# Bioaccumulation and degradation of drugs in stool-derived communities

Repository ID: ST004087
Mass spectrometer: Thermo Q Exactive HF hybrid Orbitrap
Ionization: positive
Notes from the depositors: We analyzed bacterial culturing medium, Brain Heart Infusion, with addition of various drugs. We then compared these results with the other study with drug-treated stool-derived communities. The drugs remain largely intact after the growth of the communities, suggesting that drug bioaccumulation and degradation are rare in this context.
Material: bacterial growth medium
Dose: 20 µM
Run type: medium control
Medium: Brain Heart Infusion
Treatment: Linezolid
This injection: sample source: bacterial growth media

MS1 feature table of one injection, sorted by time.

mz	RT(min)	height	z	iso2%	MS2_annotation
144.9823	0.34	1.8e8	1	46
214.0898	0.34	1.2e8	1	4
113.9640	0.34	2.9e7	1	2
287.8891	0.34	2.9e7	1	8
103.9559	0.34	1.5e7	-	-
113.1076	0.34	1.5e7	-	-
121.9664	0.34	1.3e7	-	-
105.9541	0.34	6.3e6	-	-
139.9634	0.34	5.4e6	-	-
123.9646	0.34	5.3e6	-	-
159.9693	0.34	2.3e7	-	-
328.9157	0.34	2.2e7	1	12
305.8997	0.34	1.3e7	1	11
154.9904	0.34	5.2e6	-	-
182.9853	0.35	1.1e8	1	15
163.1330	0.35	7.4e6	1	-
180.9900	0.35	6.9e6	-	-
186.9811	0.35	6.7e6	-	-
139.9880	0.35	5.6e6	1	38
589.3974	0.36	1.7e7	1	8	C33H57N4OS2+
385.2458	0.38	5.5e7	1	8	C19H37N4S2+
138.9955	0.38	1.0e7	-	-
569.4063	0.38	1.1e7	1	-
351.2355	0.38	6.2e6	1	-
459.2409	0.40	5.8e6	1	10
431.2095	0.40	6.6e6	1	-
211.0868	0.40	5.4e6	1	-	C13H11N2O+
137.1075	0.41	2.0e7	-	-	C8H13N2+
390.3219	0.41	1.0e7	-	-
362.2904	0.41	9.6e6	-	-
199.1128	0.41	8.7e6	-	-
327.2533	0.41	5.6e6	-	-
432.2386	0.42	3.1e7	1	-
415.2120	0.42	1.2e7	1	-
149.1174	0.42	6.5e6	-	-
460.2701	0.42	6.0e6	-	-
109.0764	0.42	8.7e7	1	-	C6H9N2+
360.1333	0.42	3.3e7	1	-
383.2092	0.42	3.0e7	1	3
141.9588	0.42	2.6e7	-	-
